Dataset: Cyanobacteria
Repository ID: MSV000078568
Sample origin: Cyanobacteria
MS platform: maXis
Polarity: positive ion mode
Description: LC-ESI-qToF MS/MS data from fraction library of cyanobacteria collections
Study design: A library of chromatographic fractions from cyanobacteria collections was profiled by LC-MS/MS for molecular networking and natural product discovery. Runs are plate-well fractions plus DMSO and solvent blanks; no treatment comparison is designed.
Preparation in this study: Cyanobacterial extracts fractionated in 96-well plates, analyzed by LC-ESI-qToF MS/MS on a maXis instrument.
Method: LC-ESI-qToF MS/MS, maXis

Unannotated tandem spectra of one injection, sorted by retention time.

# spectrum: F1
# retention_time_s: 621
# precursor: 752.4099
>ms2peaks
pic 709.3777 / 100
pic 710.3767 / 75
pic 711.3768 / 63
pic 712.3804 / 32
pic 693.3521 / 13
pic 226.9486 / 10
pic 430.9186 / 9
pic 750.3960 / 8
pic 683.4435 / 8
pic 713.3698 / 8
pic 320.8600 / 7
pic 401.2440 / 7
pic 419.3764 / 6
pic 695.3456 / 6
pic 385.1511 / 6
pic 634.7254 / 6
pic 694.3585 / 6
pic 447.9157 / 6
$$$$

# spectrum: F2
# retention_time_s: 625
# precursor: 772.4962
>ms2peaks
pic 226.9516 / 100
pic 772.4989 / 72
pic 362.9251 / 65
pic 430.9140 / 57
pic 566.8884 / 50
pic 498.8996 / 40
pic 158.9612 / 33
pic 634.8727 / 32
pic 769.4475 / 26
pic 612.4176 / 22
pic 684.4781 / 21
pic 770.8432 / 20
pic 751.9857 / 19
pic 169.0770 / 18
pic 184.8905 / 18
pic 259.0554 / 18
pic 376.2168 / 18
pic 537.9288 / 18
$$$$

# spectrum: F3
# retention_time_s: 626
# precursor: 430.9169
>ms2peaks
pic 226.9528 / 100
pic 158.9655 / 23
pic 429.3712 / 14
pic 428.2477 / 14
pic 429.1654 / 14
pic 331.1704 / 13
pic 385.2574 / 13
pic 294.9336 / 12
pic 428.2920 / 12
pic 228.9538 / 11
pic 90.9724 / 10
pic 320.8631 / 10
pic 318.8994 / 9
pic 311.2898 / 9
pic 399.8189 / 9
pic 429.2327 / 9
pic 303.1133 / 9
pic 362.2283 / 9
$$$$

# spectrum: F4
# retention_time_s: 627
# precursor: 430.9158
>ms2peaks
pic 226.9505 / 100
pic 429.3202 / 22
pic 158.9619 / 20
pic 415.2541 / 11
pic 320.8599 / 9
pic 428.3100 / 9
pic 56.9346 / 9
pic 227.0038 / 7
pic 429.2351 / 7
pic 427.2271 / 6
pic 150.1223 / 6
pic 362.3421 / 6
pic 385.2146 / 6
pic 210.1410 / 6
pic 232.9769 / 6
pic 363.1988 / 6
pic 343.1641 / 6
pic 227.9523 / 6
$$$$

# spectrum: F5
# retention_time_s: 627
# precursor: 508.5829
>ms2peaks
pic 508.5786 / 100
pic 441.3058 / 10
pic 437.2346 / 9
pic 256.2956 / 8
pic 262.9028 / 7
pic 370.9508 / 7
pic 358.3374 / 6
pic 226.9499 / 6
pic 200.0969 / 6
pic 242.2851 / 6
pic 228.2259 / 6
pic 378.8157 / 6
pic 474.7641 / 6
pic 506.4648 / 6
pic 320.2587 / 5
pic 427.1530 / 5
pic 442.2988 / 5
pic 375.9469 / 5
$$$$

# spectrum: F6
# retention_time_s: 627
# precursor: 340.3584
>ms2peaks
pic 340.3559 / 100
pic 326.0223 / 8
pic 164.0020 / 8
pic 327.2021 / 7
pic 197.1210 / 6
pic 338.1573 / 6
pic 103.0396 / 6
pic 125.9421 / 5
pic 274.1388 / 5
pic 235.1173 / 5
$$$$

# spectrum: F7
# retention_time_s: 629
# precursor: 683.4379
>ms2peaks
pic 683.4339 / 100
pic 277.8220 / 14
pic 681.3872 / 9
pic 226.9500 / 9
pic 214.0103 / 9
pic 650.4118 / 8
pic 567.3177 / 8
pic 527.3372 / 8
pic 681.4929 / 8
pic 155.0688 / 7
pic 269.2149 / 7
pic 613.3405 / 7
pic 346.8090 / 7
pic 681.3319 / 7
pic 158.9591 / 7
pic 315.1786 / 7
pic 206.9078 / 7
pic 346.7801 / 7
$$$$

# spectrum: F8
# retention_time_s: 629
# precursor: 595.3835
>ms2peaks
pic 595.3802 / 100
pic 226.9519 / 21
pic 525.2766 / 13
pic 593.4253 / 11
pic 529.3271 / 11
pic 388.8510 / 11
pic 270.9058 / 10
pic 254.2855 / 10
pic 167.0696 / 10
pic 178.9076 / 9
pic 593.8449 / 9
pic 593.3260 / 9
pic 347.1612 / 9
pic 190.9637 / 9
pic 200.9508 / 9
pic 243.1312 / 9
pic 158.9616 / 8
pic 346.7941 / 8
$$$$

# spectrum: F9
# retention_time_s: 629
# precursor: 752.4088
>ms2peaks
pic 709.3786 / 100
pic 711.3787 / 71
pic 710.3803 / 60
pic 712.3857 / 30
pic 226.9467 / 22
pic 265.9648 / 19
pic 693.3553 / 19
pic 685.4473 / 14
pic 713.3889 / 12
pic 56.9196 / 11
pic 696.3580 / 11
pic 695.3341 / 10
pic 276.9403 / 9
pic 655.2712 / 9
pic 252.8783 / 9
pic 165.0972 / 9
pic 300.9620 / 9
pic 463.2733 / 9
$$$$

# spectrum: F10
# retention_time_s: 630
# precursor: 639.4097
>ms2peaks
pic 639.4055 / 100
pic 226.9530 / 15
pic 569.3212 / 12
pic 502.3886 / 10
pic 499.8936 / 9
pic 171.0575 / 9
pic 447.2898 / 9
pic 362.9267 / 9
pic 621.6831 / 8
pic 312.3058 / 8
pic 333.1875 / 8
pic 553.2936 / 8
pic 452.2916 / 8
pic 289.1818 / 8
pic 385.3516 / 7
pic 441.2993 / 7
pic 167.1444 / 7
pic 173.9433 / 7
$$$$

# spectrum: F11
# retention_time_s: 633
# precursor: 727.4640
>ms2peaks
pic 727.4557 / 100
pic 685.4282 / 16
pic 686.4239 / 12
pic 287.1841 / 11
pic 442.3077 / 11
pic 660.8234 / 10
pic 657.3702 / 10
pic 725.4474 / 10
pic 524.8234 / 9
pic 725.1304 / 9
pic 571.0485 / 9
pic 158.9604 / 8
pic 243.9413 / 8
pic 254.8787 / 8
pic 439.1516 / 8
pic 527.8708 / 8
pic 406.9211 / 8
pic 532.3248 / 8
$$$$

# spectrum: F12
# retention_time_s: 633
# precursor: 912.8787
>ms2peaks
pic 494.5644 / 100
pic 495.5658 / 40
pic 226.9457 / 14
pic 430.9047 / 11
pic 496.5641 / 8
pic 362.9219 / 6
pic 441.2961 / 6
pic 515.7053 / 5
pic 227.9518 / 5
pic 678.9427 / 5
pic 209.0341 / 5
pic 259.1734 / 5
pic 480.8012 / 4
pic 265.9846 / 4
pic 357.1959 / 4
pic 424.9012 / 4
pic 623.4441 / 4
pic 306.8840 / 4
$$$$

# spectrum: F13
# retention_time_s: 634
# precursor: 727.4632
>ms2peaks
pic 727.4567 / 100
pic 456.8376 / 17
pic 311.2369 / 16
pic 627.4128 / 15
pic 226.9489 / 14
pic 388.8404 / 12
pic 687.4572 / 12
pic 685.4303 / 12
pic 320.8600 / 11
pic 117.0954 / 10
pic 367.2306 / 10
pic 634.8828 / 10
pic 370.2115 / 10
pic 140.9730 / 10
pic 233.9135 / 10
pic 594.9539 / 10
pic 420.2258 / 10
pic 425.9448 / 10
$$$$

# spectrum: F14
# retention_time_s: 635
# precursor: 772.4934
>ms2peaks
pic 226.9521 / 100
pic 772.4860 / 58
pic 430.9094 / 48
pic 498.8990 / 35
pic 158.9615 / 20
pic 294.9383 / 18
pic 634.8820 / 16
pic 566.8962 / 14
pic 209.1584 / 13
pic 362.9174 / 13
pic 401.9472 / 13
pic 441.2991 / 13
pic 294.1885 / 13
pic 207.1255 / 12
pic 267.8322 / 12
pic 174.9922 / 11
pic 165.0129 / 10
pic 670.3633 / 10
$$$$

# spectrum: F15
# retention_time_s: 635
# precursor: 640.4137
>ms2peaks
pic 640.4088 / 100
pic 569.3071 / 42
pic 226.9544 / 32
pic 259.2767 / 19
pic 301.1832 / 19
pic 441.2979 / 18
pic 527.8128 / 18
pic 638.2119 / 18
pic 158.9725 / 17
pic 488.9847 / 16
pic 591.2968 / 16
pic 515.8920 / 16
pic 232.9800 / 16
pic 415.1942 / 16
pic 200.9538 / 15
pic 371.1618 / 15
pic 424.8159 / 15
pic 255.2291 / 15
$$$$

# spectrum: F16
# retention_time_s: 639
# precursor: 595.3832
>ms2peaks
pic 595.3806 / 100
pic 173.0797 / 26
pic 226.9508 / 13
pic 184.8878 / 11
pic 525.2808 / 10
pic 593.3602 / 9
pic 456.8401 / 9
pic 592.3621 / 8
pic 388.8517 / 8
pic 252.8781 / 7
pic 362.9220 / 6
pic 444.3853 / 6
pic 551.3482 / 6
pic 223.1300 / 5
pic 216.9291 / 5
pic 558.8508 / 5
pic 294.9334 / 5
pic 457.8538 / 5
$$$$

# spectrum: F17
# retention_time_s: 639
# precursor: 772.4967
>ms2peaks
pic 772.4919 / 100
pic 498.8999 / 91
pic 226.9498 / 88
pic 362.9295 / 42
pic 566.8847 / 39
pic 500.9045 / 28
pic 770.8289 / 27
pic 715.4709 / 24
pic 769.4886 / 24
pic 158.9640 / 23
pic 430.9086 / 22
pic 511.3414 / 22
pic 401.9676 / 21
pic 292.9680 / 21
pic 200.9483 / 20
pic 495.5736 / 19
pic 441.3330 / 19
pic 555.9047 / 19
$$$$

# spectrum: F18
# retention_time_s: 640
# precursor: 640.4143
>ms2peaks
pic 640.4109 / 100
pic 283.2660 / 46
pic 226.9532 / 38
pic 570.3280 / 35
pic 569.3114 / 28
pic 221.1471 / 24
pic 311.3044 / 23
pic 459.2815 / 23
pic 235.1329 / 21
pic 197.1325 / 19
pic 210.9933 / 19
pic 267.1489 / 19
pic 542.4816 / 19
pic 520.6273 / 19
pic 571.3313 / 18
pic 401.9406 / 18
pic 576.3755 / 18
pic 227.1181 / 17
$$$$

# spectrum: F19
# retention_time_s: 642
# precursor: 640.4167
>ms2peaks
pic 640.4092 / 100
pic 569.3075 / 68
pic 638.4290 / 37
pic 570.3124 / 36
pic 637.9161 / 35
pic 638.7659 / 30
pic 269.3101 / 28
pic 226.9507 / 27
pic 393.2133 / 27
pic 121.0896 / 27
pic 252.8756 / 26
pic 573.1359 / 26
pic 529.8823 / 24
pic 638.2681 / 24
pic 522.5182 / 23
pic 637.4665 / 23
pic 199.0962 / 22
pic 302.9615 / 22
$$$$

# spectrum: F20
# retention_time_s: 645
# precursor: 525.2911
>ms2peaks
pic 525.2875 / 100
pic 522.5943 / 48
pic 320.8645 / 14
pic 523.5983 / 14
pic 523.2791 / 12
pic 184.8893 / 10
pic 108.0803 / 8
pic 388.8504 / 8
pic 464.5294 / 7
pic 456.8391 / 7
pic 523.3239 / 7
pic 188.1033 / 7
pic 490.3103 / 6
pic 305.1600 / 6
pic 458.9455 / 6
pic 252.8711 / 6
pic 490.8084 / 6
pic 522.3485 / 6
$$$$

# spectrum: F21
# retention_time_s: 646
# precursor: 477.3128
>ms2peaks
pic 477.3143 / 100
pic 223.0094 / 77
pic 475.2920 / 73
pic 254.2951 / 68
pic 430.9087 / 65
pic 441.3158 / 62
pic 442.2278 / 61
pic 90.9800 / 59
pic 475.2458 / 59
pic 389.1819 / 58
pic 256.2921 / 57
pic 322.3029 / 57
pic 441.7758 / 57
pic 184.1715 / 55
pic 381.2951 / 54
pic 252.8847 / 53
pic 473.5248 / 53
pic 474.1010 / 53
$$$$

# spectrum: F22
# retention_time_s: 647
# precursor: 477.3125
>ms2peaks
pic 477.3055 / 100
pic 184.8908 / 62
pic 474.3470 / 60
pic 443.2206 / 59
pic 256.2987 / 53
pic 385.1916 / 46
pic 313.2104 / 43
pic 242.9267 / 42
pic 434.0836 / 42
pic 303.1138 / 40
pic 306.8990 / 40
pic 475.3218 / 39
pic 475.2067 / 38
pic 242.2850 / 36
pic 337.1519 / 34
pic 149.0247 / 34
pic 475.1376 / 33
pic 134.9978 / 32
$$$$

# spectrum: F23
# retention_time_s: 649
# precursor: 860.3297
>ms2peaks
pic 441.2947 / 100
pic 442.2958 / 29
pic 438.5008 / 25
pic 226.9514 / 21
pic 455.3157 / 16
pic 439.4970 / 13
pic 858.5245 / 13
pic 516.1868 / 11
pic 265.9607 / 11
pic 495.5695 / 11
pic 243.9486 / 10
pic 90.9764 / 10
pic 218.9286 / 10
pic 600.3972 / 10
pic 439.1660 / 10
pic 857.7527 / 10
pic 714.8114 / 10
pic 811.7686 / 9
$$$$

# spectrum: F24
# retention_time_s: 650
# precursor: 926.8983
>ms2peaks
pic 494.5631 / 100
pic 226.9503 / 33
pic 495.5721 / 29
pic 856.8283 / 13
pic 491.4179 / 12
pic 650.8498 / 12
pic 859.5349 / 12
pic 303.3221 / 11
pic 497.5653 / 11
pic 850.7396 / 10
pic 401.9160 / 10
pic 658.7845 / 10
pic 508.5844 / 10
pic 509.5926 / 10
pic 521.8726 / 10
pic 816.5445 / 10
pic 861.7523 / 9
pic 362.9230 / 9
$$$$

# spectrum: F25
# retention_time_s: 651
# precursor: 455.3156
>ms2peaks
pic 455.3133 / 100
pic 453.2813 / 5
pic 252.8752 / 5
pic 407.3875 / 3
pic 315.1640 / 3
pic 291.1859 / 2
pic 413.2657 / 2
pic 320.8726 / 2
pic 453.2222 / 2
pic 271.1620 / 2
pic 253.9022 / 2
pic 175.0167 / 2
pic 184.8901 / 1
pic 239.1635 / 1
pic 329.1694 / 1
pic 421.7172 / 1
pic 267.1426 / 1
pic 414.2610 / 1
$$$$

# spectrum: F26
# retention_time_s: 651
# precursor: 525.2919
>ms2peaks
pic 525.2887 / 100
pic 522.5975 / 78
pic 523.6024 / 41
pic 455.3166 / 27
pic 388.8546 / 19
pic 523.3017 / 15
pic 282.3158 / 11
pic 184.8891 / 11
pic 320.8574 / 9
pic 515.1293 / 9
pic 457.2369 / 9
pic 271.3239 / 8
pic 337.1341 / 8
pic 252.8821 / 7
pic 387.0223 / 7
pic 439.1518 / 7
pic 522.4413 / 7
pic 523.2717 / 7
$$$$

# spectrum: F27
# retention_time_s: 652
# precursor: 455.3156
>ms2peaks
pic 455.3143 / 100
pic 186.8909 / 2
pic 453.2071 / 2
pic 320.8670 / 2
pic 413.2689 / 2
pic 252.8741 / 1
pic 376.0559 / 1
pic 421.7213 / 1
pic 344.7522 / 1
pic 419.2507 / 1
pic 414.6842 / 1
pic 230.9344 / 1
pic 407.4010 / 1
pic 162.9083 / 1
pic 175.0162 / 1
pic 453.7915 / 1
pic 438.0908 / 1
pic 332.2225 / 1
$$$$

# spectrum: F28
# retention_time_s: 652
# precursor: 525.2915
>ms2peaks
pic 525.2880 / 100
pic 522.5963 / 73
pic 523.5975 / 44
pic 455.3162 / 40
pic 184.8871 / 38
pic 252.8750 / 23
pic 226.9523 / 14
pic 456.3092 / 13
pic 320.8659 / 12
pic 457.3732 / 11
pic 351.3539 / 11
pic 522.3110 / 10
pic 259.1395 / 10
pic 523.5092 / 9
pic 108.0845 / 8
pic 133.0947 / 8
pic 256.9463 / 8
pic 322.8755 / 8
$$$$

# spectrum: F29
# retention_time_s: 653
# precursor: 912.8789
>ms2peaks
pic 494.5663 / 100
pic 495.5688 / 47
pic 226.9533 / 20
pic 265.9657 / 14
pic 480.5476 / 9
pic 362.9214 / 7
pic 496.5687 / 7
pic 294.9338 / 6
pic 411.7753 / 6
pic 430.3108 / 6
pic 249.1526 / 6
pic 397.4280 / 5
pic 325.0679 / 5
pic 765.3473 / 5
pic 147.1045 / 5
pic 401.9268 / 5
pic 158.9594 / 4
pic 284.9403 / 4
$$$$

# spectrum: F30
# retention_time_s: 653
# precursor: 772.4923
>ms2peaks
pic 226.9540 / 100
pic 772.4989 / 64
pic 498.9017 / 60
pic 430.9141 / 41
pic 566.8884 / 38
pic 362.9254 / 31
pic 158.9655 / 20
pic 634.8785 / 20
pic 184.8857 / 16
pic 294.9386 / 16
pic 494.5734 / 15
pic 208.1383 / 14
pic 271.1719 / 13
pic 445.9657 / 13
pic 428.0390 / 13
pic 362.8774 / 13
pic 751.1150 / 13
pic 587.3749 / 12
$$$$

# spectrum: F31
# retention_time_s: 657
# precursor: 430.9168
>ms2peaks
pic 226.9510 / 100
pic 429.3158 / 19
pic 158.9637 / 15
pic 227.9540 / 12
pic 149.0240 / 11
pic 252.8702 / 10
pic 362.9299 / 10
pic 184.8863 / 9
pic 429.2749 / 8
pic 294.9404 / 8
pic 428.7221 / 8
pic 177.1154 / 7
pic 415.2540 / 7
pic 429.1990 / 6
pic 222.8342 / 6
pic 182.8855 / 6
pic 231.0793 / 5
pic 301.1281 / 5
$$$$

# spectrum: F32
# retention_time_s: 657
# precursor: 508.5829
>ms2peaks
pic 508.5818 / 100
pic 441.3011 / 13
pic 442.2957 / 8
pic 437.2365 / 7
pic 177.1684 / 7
pic 256.2998 / 6
pic 226.9530 / 5
pic 244.1318 / 5
pic 247.0448 / 5
pic 306.8973 / 5
pic 414.9390 / 5
pic 505.3283 / 5
pic 122.0946 / 4
pic 425.2060 / 4
pic 476.3053 / 4
pic 199.0932 / 4
pic 232.0909 / 4
pic 402.2827 / 4
$$$$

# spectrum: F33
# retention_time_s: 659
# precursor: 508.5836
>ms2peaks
pic 508.5809 / 100
pic 270.3128 / 13
pic 441.3038 / 12
pic 437.2302 / 10
pic 226.9480 / 10
pic 306.9016 / 8
pic 447.2425 / 7
pic 170.9790 / 6
pic 127.0409 / 6
pic 200.9590 / 6
pic 304.9766 / 6
pic 493.4566 / 6
pic 144.0925 / 6
pic 303.9313 / 6
pic 442.2846 / 5
pic 260.9903 / 5
pic 479.2405 / 5
pic 132.9839 / 5
$$$$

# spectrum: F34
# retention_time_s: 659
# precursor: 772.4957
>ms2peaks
pic 226.9508 / 100
pic 430.9142 / 32
pic 634.8832 / 31
pic 363.9079 / 25
pic 498.9072 / 24
pic 566.8906 / 20
pic 265.9637 / 18
pic 702.8580 / 17
pic 362.9224 / 15
pic 179.1114 / 14
pic 469.9620 / 14
pic 621.4203 / 14
pic 556.1189 / 13
pic 164.9385 / 13
pic 189.0896 / 12
pic 629.4521 / 12
pic 634.4002 / 12
pic 397.1804 / 12
$$$$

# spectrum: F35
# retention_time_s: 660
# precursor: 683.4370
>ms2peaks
pic 683.4327 / 100
pic 613.3328 / 13
pic 226.9490 / 11
pic 613.3725 / 11
pic 681.4927 / 11
pic 430.9101 / 10
pic 679.4667 / 9
pic 106.9550 / 8
pic 681.4100 / 8
pic 265.9611 / 8
pic 488.7863 / 7
pic 205.0824 / 7
pic 307.8895 / 7
pic 320.8608 / 7
pic 269.2110 / 7
pic 302.8570 / 7
pic 420.8132 / 7
pic 267.1224 / 7
$$$$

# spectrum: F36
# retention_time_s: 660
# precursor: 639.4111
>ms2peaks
pic 639.4061 / 100
pic 569.3137 / 18
pic 265.9656 / 9
pic 570.3205 / 7
pic 363.9425 / 7
pic 161.0107 / 7
pic 275.1183 / 6
pic 409.2780 / 6
pic 317.2347 / 6
pic 630.4520 / 6
pic 228.9510 / 6
pic 257.1365 / 6
pic 158.9675 / 6
pic 259.1067 / 6
pic 502.9324 / 6
pic 508.9401 / 6
pic 200.9508 / 5
pic 310.3074 / 5
$$$$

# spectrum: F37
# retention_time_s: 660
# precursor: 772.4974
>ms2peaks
pic 226.9512 / 100
pic 772.4879 / 91
pic 430.9165 / 40
pic 362.9271 / 37
pic 498.8992 / 33
pic 158.9621 / 30
pic 634.8593 / 23
pic 566.8920 / 23
pic 401.9363 / 21
pic 567.8801 / 18
pic 702.8611 / 17
pic 215.8221 / 15
pic 265.9629 / 15
pic 769.4712 / 15
pic 266.9533 / 14
pic 339.2267 / 14
pic 702.7977 / 14
pic 237.1602 / 13
$$$$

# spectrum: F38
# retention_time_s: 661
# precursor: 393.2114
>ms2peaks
pic 393.2090 / 100
pic 149.0246 / 14
pic 226.9501 / 12
pic 158.9681 / 7
pic 282.7734 / 6
pic 137.9013 / 5
pic 141.0438 / 5
pic 178.9529 / 5
pic 352.8878 / 5
pic 245.1120 / 5
pic 133.0828 / 4
pic 238.0745 / 4
pic 391.1985 / 4
pic 357.8252 / 4
pic 251.1595 / 4
pic 225.0768 / 4
pic 273.9608 / 4
pic 391.2828 / 3
$$$$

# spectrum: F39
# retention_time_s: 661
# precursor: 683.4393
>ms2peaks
pic 683.4332 / 100
pic 681.4887 / 12
pic 613.3416 / 11
pic 275.1150 / 10
pic 158.9625 / 10
pic 230.1163 / 8
pic 226.9548 / 8
pic 324.2315 / 8
pic 362.9346 / 8
pic 265.9601 / 7
pic 269.2181 / 7
pic 344.7956 / 7
pic 376.8735 / 7
pic 481.8764 / 7
pic 647.4458 / 7
pic 204.1259 / 7
pic 503.3120 / 7
pic 529.0386 / 7
$$$$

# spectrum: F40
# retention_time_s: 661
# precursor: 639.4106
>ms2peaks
pic 639.4067 / 100
pic 569.3069 / 13
pic 226.9544 / 9
pic 272.1159 / 8
pic 431.9130 / 7
pic 231.2182 / 7
pic 455.3269 / 6
pic 491.3198 / 6
pic 621.4147 / 6
pic 401.9390 / 6
pic 432.0619 / 6
pic 570.3414 / 6
pic 331.1668 / 6
pic 559.3629 / 6
pic 603.3644 / 6
pic 233.9773 / 6
pic 490.8258 / 6
pic 623.3958 / 6
$$$$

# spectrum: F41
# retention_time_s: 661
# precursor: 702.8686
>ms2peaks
pic 226.9519 / 100
pic 158.9648 / 52
pic 430.9145 / 43
pic 498.9105 / 24
pic 362.9238 / 22
pic 294.9569 / 14
pic 566.8891 / 14
pic 401.9369 / 14
pic 569.3246 / 12
pic 324.9128 / 11
pic 301.2141 / 11
pic 271.0734 / 10
pic 310.8616 / 10
pic 634.8781 / 10
pic 281.0457 / 10
pic 360.9038 / 10
pic 297.9381 / 10
pic 359.8875 / 10
$$$$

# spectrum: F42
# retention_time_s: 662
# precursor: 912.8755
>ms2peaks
pic 494.5642 / 100
pic 495.5695 / 38
pic 226.9493 / 27
pic 265.9622 / 13
pic 129.9864 / 11
pic 496.5759 / 10
pic 497.5686 / 9
pic 406.9582 / 9
pic 469.9378 / 8
pic 562.3795 / 8
pic 642.4470 / 8
pic 156.0741 / 8
pic 236.1530 / 8
pic 531.3575 / 8
pic 911.0693 / 7
pic 430.9109 / 7
pic 637.1009 / 7
pic 325.0276 / 7
$$$$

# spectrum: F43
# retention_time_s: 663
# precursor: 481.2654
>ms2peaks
pic 481.2599 / 100
pic 441.2922 / 25
pic 442.2983 / 11
pic 256.2921 / 5
pic 267.1649 / 5
pic 304.9772 / 5
pic 411.2133 / 5
pic 171.0054 / 5
pic 187.0565 / 5
pic 479.2919 / 5
pic 270.3264 / 5
pic 413.2134 / 5
pic 413.2701 / 5
pic 440.1418 / 5
pic 290.1843 / 5
pic 187.0157 / 5
pic 217.0784 / 5
pic 276.9901 / 5
$$$$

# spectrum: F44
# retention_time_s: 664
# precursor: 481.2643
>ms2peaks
pic 481.2618 / 100
pic 441.2982 / 17
pic 479.2463 / 6
pic 479.2838 / 6
pic 413.2617 / 5
pic 442.2958 / 5
pic 448.7686 / 4
pic 474.3093 / 4
pic 127.1422 / 4
pic 450.4904 / 4
pic 411.2434 / 4
pic 140.1543 / 4
pic 267.1767 / 4
pic 297.3719 / 4
pic 142.1618 / 3
pic 255.2324 / 3
pic 451.2257 / 3
pic 474.2790 / 3
$$$$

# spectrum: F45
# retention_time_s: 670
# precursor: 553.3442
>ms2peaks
pic 551.3529 / 100
pic 497.2767 / 69
pic 551.8312 / 19
pic 550.6293 / 18
pic 226.9506 / 16
pic 423.3228 / 12
pic 498.2803 / 11
pic 487.3635 / 9
pic 501.9037 / 9
pic 420.8801 / 9
pic 442.2500 / 9
pic 295.1870 / 9
pic 200.1011 / 8
pic 420.3535 / 8
pic 551.0035 / 8
pic 474.9305 / 8
pic 499.2765 / 8
pic 550.3963 / 8
$$$$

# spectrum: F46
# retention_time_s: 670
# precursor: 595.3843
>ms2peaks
pic 595.3832 / 100
pic 497.2685 / 12
pic 226.9523 / 12
pic 525.2875 / 11
pic 158.9627 / 11
pic 498.2956 / 11
pic 456.8599 / 10
pic 441.2184 / 9
pic 102.9046 / 8
pic 227.1395 / 8
pic 133.0833 / 8
pic 441.1374 / 8
pic 362.9243 / 7
pic 430.8934 / 7
pic 509.2787 / 7
pic 484.8754 / 7
pic 593.3297 / 7
pic 327.1059 / 7
$$$$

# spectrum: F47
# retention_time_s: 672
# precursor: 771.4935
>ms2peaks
pic 771.4861 / 100
pic 226.9513 / 62
pic 362.9240 / 31
pic 430.9095 / 24
pic 498.9001 / 21
pic 499.9103 / 19
pic 158.9642 / 18
pic 566.8853 / 13
pic 469.9261 / 12
pic 456.8182 / 11
pic 122.0969 / 10
pic 702.8677 / 10
pic 769.4771 / 10
pic 186.1210 / 9
pic 581.7665 / 9
pic 610.0749 / 8
pic 447.8952 / 8
pic 613.7427 / 8
$$$$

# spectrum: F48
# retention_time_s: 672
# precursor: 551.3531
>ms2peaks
pic 551.3513 / 100
pic 481.2614 / 21
pic 298.3570 / 13
pic 482.2730 / 12
pic 284.3146 / 8
pic 549.8336 / 8
pic 419.9477 / 8
pic 498.2652 / 8
pic 405.2411 / 8
pic 214.1148 / 8
pic 80.0370 / 8
pic 495.5766 / 8
pic 522.3074 / 8
pic 385.2453 / 7
pic 497.2657 / 7
pic 119.0827 / 7
pic 492.5640 / 7
pic 465.2538 / 7
$$$$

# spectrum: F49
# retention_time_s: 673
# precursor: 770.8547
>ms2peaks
pic 226.9057 / 100
pic 430.8257 / 42
pic 498.7989 / 33
pic 566.7778 / 25
pic 362.8531 / 24
pic 158.9344 / 19
pic 465.2054 / 13
pic 122.0704 / 12
pic 701.2381 / 12
pic 297.1722 / 11
pic 398.1422 / 11
pic 351.1455 / 10
pic 129.9678 / 10
pic 767.3731 / 10
pic 767.4818 / 10
pic 247.1397 / 10
pic 663.4164 / 9
pic 767.6292 / 9
$$$$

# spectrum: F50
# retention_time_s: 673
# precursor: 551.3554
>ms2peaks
pic 481.1654 / 100
pic 228.1868 / 56
pic 482.1880 / 50
pic 282.2706 / 45
pic 226.8300 / 43
pic 447.2474 / 43
pic 414.1354 / 42
pic 549.2348 / 39
pic 226.2041 / 38
pic 494.4567 / 38
pic 537.1215 / 38
pic 294.8816 / 37
pic 418.7610 / 37
pic 493.4504 / 37
pic 504.2086 / 37
pic 327.1338 / 36
pic 548.2608 / 36
pic 108.0605 / 35
$$$$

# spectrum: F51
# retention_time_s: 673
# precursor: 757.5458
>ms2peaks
pic 226.9040 / 100
pic 755.3039 / 91
pic 252.8284 / 42
pic 625.6249 / 42
pic 753.4500 / 40
pic 537.8043 / 38
pic 488.7823 / 37
pic 714.7272 / 36
pic 126.0445 / 35
pic 393.2021 / 35
pic 555.8456 / 35
pic 557.2656 / 35
pic 755.5088 / 35
pic 372.6541 / 34
pic 265.9012 / 33
pic 340.2198 / 33
pic 555.8128 / 33
pic 659.5266 / 33
$$$$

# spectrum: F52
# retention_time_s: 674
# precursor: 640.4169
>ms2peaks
pic 401.8568 / 100
pic 638.0913 / 71
pic 265.9088 / 64
pic 569.2164 / 55
pic 570.2146 / 46
pic 633.5994 / 45
pic 251.1509 / 45
pic 437.0652 / 45
pic 346.7590 / 44
pic 224.1197 / 42
pic 632.3177 / 42
pic 336.8621 / 41
pic 175.0628 / 41
pic 331.0326 / 40
pic 638.2589 / 40
pic 607.7750 / 38
pic 513.1448 / 37
pic 362.8692 / 35
$$$$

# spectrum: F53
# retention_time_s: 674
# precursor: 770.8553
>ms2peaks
pic 226.9239 / 100
pic 430.8597 / 87
pic 634.7998 / 64
pic 566.8174 / 58
pic 362.8795 / 37
pic 702.7827 / 31
pic 498.8474 / 28
pic 158.9451 / 24
pic 294.9002 / 23
pic 605.8180 / 22
pic 635.8048 / 18
pic 632.7822 / 16
pic 704.8147 / 16
pic 499.8423 / 15
pic 591.2954 / 14
pic 768.4278 / 14
pic 755.3868 / 14
pic 292.2073 / 13
$$$$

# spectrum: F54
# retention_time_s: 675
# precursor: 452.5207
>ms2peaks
pic 452.5214 / 100
pic 413.2106 / 91
pic 450.4401 / 77
pic 174.9986 / 74
pic 396.3445 / 70
pic 393.1611 / 64
pic 104.0458 / 61
pic 283.2215 / 61
pic 239.1253 / 59
pic 243.2634 / 57
pic 262.0955 / 57
pic 333.0565 / 57
pic 394.1603 / 57
pic 450.1530 / 57
pic 316.1237 / 54
pic 394.1685 / 54
pic 189.0097 / 51
pic 184.8684 / 50
$$$$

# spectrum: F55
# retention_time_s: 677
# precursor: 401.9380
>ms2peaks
pic 265.9839 / 100
pic 150.1046 / 79
pic 399.3030 / 70
pic 129.9955 / 46
pic 399.3444 / 45
pic 158.9740 / 44
pic 197.9967 / 40
pic 260.1693 / 38
pic 399.2397 / 38
pic 400.3997 / 36
pic 395.8327 / 35
pic 85.0316 / 33
pic 132.0966 / 33
pic 400.3098 / 31
pic 226.9675 / 31
pic 204.1021 / 29
pic 369.3484 / 29
pic 400.2483 / 29
$$$$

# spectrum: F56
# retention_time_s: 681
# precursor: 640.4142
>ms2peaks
pic 226.9631 / 100
pic 283.2789 / 90
pic 638.2517 / 82
pic 570.3532 / 68
pic 282.3384 / 61
pic 370.8620 / 60
pic 134.0284 / 59
pic 637.3516 / 56
pic 158.9779 / 55
pic 256.9893 / 55
pic 215.0428 / 54
pic 637.5379 / 54
pic 334.1707 / 53
pic 571.3756 / 53
pic 109.0916 / 52
pic 299.2490 / 52
pic 391.0451 / 52
pic 553.3340 / 52
$$$$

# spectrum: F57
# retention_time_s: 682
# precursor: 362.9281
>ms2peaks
pic 226.9855 / 100
pic 158.9882 / 63
pic 361.2044 / 28
pic 227.9866 / 15
pic 90.9894 / 15
pic 159.9949 / 13
pic 360.2229 / 11
pic 228.9839 / 10
pic 361.2825 / 9
pic 284.2875 / 8
pic 130.0028 / 8
pic 361.1647 / 8
pic 195.0937 / 7
pic 279.1162 / 7
pic 305.2088 / 6
pic 217.1287 / 6
pic 275.8206 / 6
pic 295.1348 / 6
$$$$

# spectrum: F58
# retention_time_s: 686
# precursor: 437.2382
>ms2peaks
pic 320.8228 / 100
pic 184.8638 / 96
pic 82.0593 / 66
pic 107.9532 / 66
pic 253.8463 / 61
pic 134.0101 / 59
pic 326.3001 / 59
pic 435.3431 / 59
pic 434.1649 / 54
pic 129.9724 / 53
pic 406.0316 / 51
pic 321.8291 / 49
pic 421.2374 / 49
pic 435.1263 / 49
pic 243.2453 / 46
pic 371.1208 / 45
pic 435.1709 / 43
pic 430.8563 / 41
$$$$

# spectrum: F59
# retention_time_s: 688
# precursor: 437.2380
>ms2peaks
pic 184.8795 / 100
pic 320.8384 / 91
pic 435.2788 / 77
pic 288.7078 / 64
pic 214.2394 / 61
pic 435.1977 / 60
pic 157.0785 / 59
pic 429.4384 / 56
pic 271.1290 / 55
pic 320.8634 / 55
pic 226.9334 / 53
pic 321.1237 / 53
pic 368.9996 / 53
pic 300.9236 / 52
pic 406.6854 / 52
pic 367.0563 / 48
pic 242.2302 / 47
pic 298.9899 / 45
$$$$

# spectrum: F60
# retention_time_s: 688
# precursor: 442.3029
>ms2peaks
pic 351.1942 / 100
pic 439.4793 / 95
pic 302.1989 / 87
pic 439.4103 / 86
pic 399.2108 / 84
pic 155.0596 / 78
pic 184.1174 / 78
pic 440.4732 / 76
pic 374.2673 / 73
pic 206.1577 / 68
pic 242.2643 / 67
pic 271.1421 / 67
pic 375.1880 / 67
pic 289.0799 / 65
pic 371.1513 / 63
pic 353.2112 / 62
pic 276.1396 / 60
pic 309.1894 / 60
$$$$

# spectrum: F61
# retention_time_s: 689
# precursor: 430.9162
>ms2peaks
pic 226.9513 / 100
pic 429.3176 / 25
pic 158.9638 / 24
pic 429.2447 / 10
pic 429.1705 / 9
pic 227.9598 / 8
pic 196.0631 / 7
pic 429.2158 / 6
pic 227.8980 / 6
pic 428.7294 / 6
pic 159.9668 / 6
pic 187.0617 / 6
pic 294.9361 / 6
pic 428.2299 / 5
pic 228.9591 / 5
pic 252.8799 / 5
pic 343.1637 / 5
pic 412.1252 / 5
$$$$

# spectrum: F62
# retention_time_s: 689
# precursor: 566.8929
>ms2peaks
pic 226.9508 / 100
pic 362.9250 / 90
pic 430.9112 / 64
pic 158.9663 / 33
pic 294.9406 / 29
pic 565.3313 / 15
pic 129.9853 / 12
pic 564.3425 / 11
pic 198.8289 / 11
pic 295.9418 / 11
pic 464.5010 / 11
pic 364.9203 / 10
pic 436.4619 / 10
pic 266.9790 / 10
pic 511.5741 / 10
pic 565.2885 / 9
pic 282.3315 / 9
pic 379.3073 / 9
$$$$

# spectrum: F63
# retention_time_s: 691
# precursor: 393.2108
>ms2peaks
pic 158.9743 / 100
pic 226.9706 / 54
pic 279.7772 / 39
pic 120.0124 / 37
pic 204.1471 / 37
pic 322.2735 / 35
pic 187.0760 / 33
pic 267.8621 / 33
pic 315.1707 / 33
pic 189.0248 / 31
pic 263.8704 / 31
pic 362.7143 / 31
pic 192.1599 / 28
pic 149.0334 / 26
pic 268.1129 / 26
pic 299.8360 / 26
pic 264.1194 / 26
pic 372.2642 / 26
$$$$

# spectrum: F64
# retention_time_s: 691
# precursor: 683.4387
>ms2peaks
pic 226.9654 / 100
pic 613.3707 / 52
pic 294.9587 / 48
pic 681.5996 / 47
pic 321.2132 / 40
pic 503.9933 / 37
pic 563.4089 / 37
pic 158.9774 / 37
pic 155.1226 / 35
pic 352.8846 / 35
pic 553.6534 / 35
pic 423.3436 / 34
pic 122.1015 / 33
pic 463.2740 / 33
pic 453.3123 / 32
pic 522.6432 / 31
pic 320.8887 / 30
pic 673.9496 / 30
$$$$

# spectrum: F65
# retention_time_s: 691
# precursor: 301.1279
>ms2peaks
pic 129.9998 / 100
pic 133.1044 / 91
pic 160.1200 / 80
pic 112.0194 / 79
pic 260.3067 / 79
pic 283.1941 / 79
pic 165.0253 / 73
pic 206.1740 / 71
pic 213.1567 / 70
pic 184.8998 / 68
pic 229.0798 / 68
pic 299.2676 / 64
pic 103.1282 / 63
$$$$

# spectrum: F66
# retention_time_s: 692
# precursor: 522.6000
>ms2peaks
pic 522.6055 / 100
pic 520.5866 / 3
pic 184.8921 / 1
pic 270.3194 / 1
pic 520.3386 / 1
pic 485.8040 / 1
pic 252.8826 / 1
pic 320.8686 / 1
pic 388.8584 / 1
pic 271.3248 / 1
pic 519.8314 / 1
pic 506.5339 / 1
pic 503.2830 / 1
pic 249.0737 / 1
pic 177.1208 / 1
pic 312.9160 / 1
pic 315.8273 / 1
pic 483.3472 / 1
$$$$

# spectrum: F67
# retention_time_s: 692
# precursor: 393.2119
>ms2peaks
pic 393.2151 / 100
pic 226.9534 / 7
pic 158.9651 / 6
pic 159.0044 / 5
pic 362.1814 / 5
pic 391.3389 / 4
pic 350.2777 / 4
pic 390.1979 / 4
pic 321.1408 / 4
pic 391.2036 / 4
$$$$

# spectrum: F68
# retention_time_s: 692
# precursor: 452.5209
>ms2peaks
pic 452.5253 / 100
pic 419.2418 / 8
pic 320.8734 / 8
pic 445.7913 / 8
pic 257.2978 / 7
pic 218.9215 / 7
pic 423.1631 / 7
pic 432.3050 / 7
pic 413.2671 / 7
pic 333.3236 / 7
pic 449.2142 / 7
pic 449.4320 / 7
pic 337.8519 / 7
pic 413.1959 / 6
pic 275.0569 / 6
pic 314.9648 / 6
pic 393.2141 / 6
pic 447.8527 / 6
$$$$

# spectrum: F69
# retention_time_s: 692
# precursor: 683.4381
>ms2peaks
pic 683.4456 / 100
pic 614.3588 / 10
pic 640.4566 / 8
pic 681.5615 / 8
pic 175.9560 / 8
pic 362.9204 / 8
pic 226.9563 / 7
pic 665.0923 / 7
pic 680.7511 / 7
pic 383.1534 / 7
pic 241.1439 / 6
pic 320.8613 / 6
pic 547.7546 / 6
pic 566.9159 / 6
pic 435.2314 / 6
pic 265.9734 / 6
pic 618.3825 / 6
pic 203.0928 / 6
$$$$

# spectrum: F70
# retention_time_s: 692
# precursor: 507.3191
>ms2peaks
pic 441.3055 / 100
pic 505.4096 / 90
pic 504.5226 / 89
pic 437.2427 / 73
pic 505.3513 / 71
pic 505.3074 / 59
pic 381.2003 / 57
pic 257.2722 / 44
pic 297.2839 / 41
pic 383.7146 / 41
pic 270.9824 / 40
pic 496.2947 / 40
pic 439.1390 / 40
pic 459.2229 / 40
pic 466.5044 / 38
pic 304.9839 / 36
pic 370.0452 / 36
pic 183.9990 / 35
$$$$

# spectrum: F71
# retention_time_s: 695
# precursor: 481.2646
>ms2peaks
pic 441.3290 / 100
pic 210.1328 / 60
pic 479.3103 / 60
pic 442.3272 / 53
pic 270.1642 / 34
pic 430.6654 / 33
pic 411.2654 / 31
pic 478.3166 / 30
pic 343.8992 / 28
pic 256.2835 / 27
pic 443.3301 / 27
pic 188.2325 / 27
pic 245.1125 / 25
pic 246.1294 / 25
pic 270.3278 / 24
pic 311.2229 / 23
pic 329.1638 / 23
pic 229.2310 / 22
$$$$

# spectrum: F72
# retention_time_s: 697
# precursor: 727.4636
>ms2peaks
pic 226.9677 / 100
pic 685.4843 / 94
pic 725.5032 / 79
pic 430.9661 / 74
pic 686.4966 / 59
pic 320.8927 / 57
pic 363.9702 / 49
pic 590.4174 / 49
pic 634.9724 / 49
pic 424.7906 / 48
pic 265.9846 / 45
pic 724.8823 / 45
pic 490.2064 / 43
pic 692.2801 / 43
pic 367.9300 / 42
pic 107.9597 / 41
pic 326.9066 / 39
pic 671.9940 / 39
$$$$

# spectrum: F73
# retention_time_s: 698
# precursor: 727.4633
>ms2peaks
pic 727.4724 / 100
pic 686.4548 / 17
pic 592.8214 / 15
pic 685.4464 / 12
pic 320.8587 / 11
pic 226.9568 / 11
pic 252.8791 / 10
pic 581.0613 / 9
pic 619.4166 / 8
pic 186.0834 / 8
pic 670.1981 / 8
pic 725.3699 / 8
pic 669.9560 / 7
pic 672.4413 / 7
pic 301.1739 / 6
pic 519.8310 / 6
pic 514.8380 / 6
pic 300.9839 / 6
$$$$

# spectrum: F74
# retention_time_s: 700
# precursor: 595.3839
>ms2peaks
pic 294.9047 / 100
pic 226.9215 / 76
pic 525.2248 / 64
pic 362.8823 / 54
pic 456.7770 / 47
pic 493.4914 / 42
pic 522.5187 / 37
pic 593.4231 / 32
pic 118.9570 / 31
pic 184.8631 / 31
pic 256.9309 / 31
pic 550.5203 / 31
pic 156.0580 / 31
pic 197.9506 / 31
pic 199.0722 / 31
pic 296.2895 / 30
pic 265.9340 / 29
pic 285.7897 / 29
$$$$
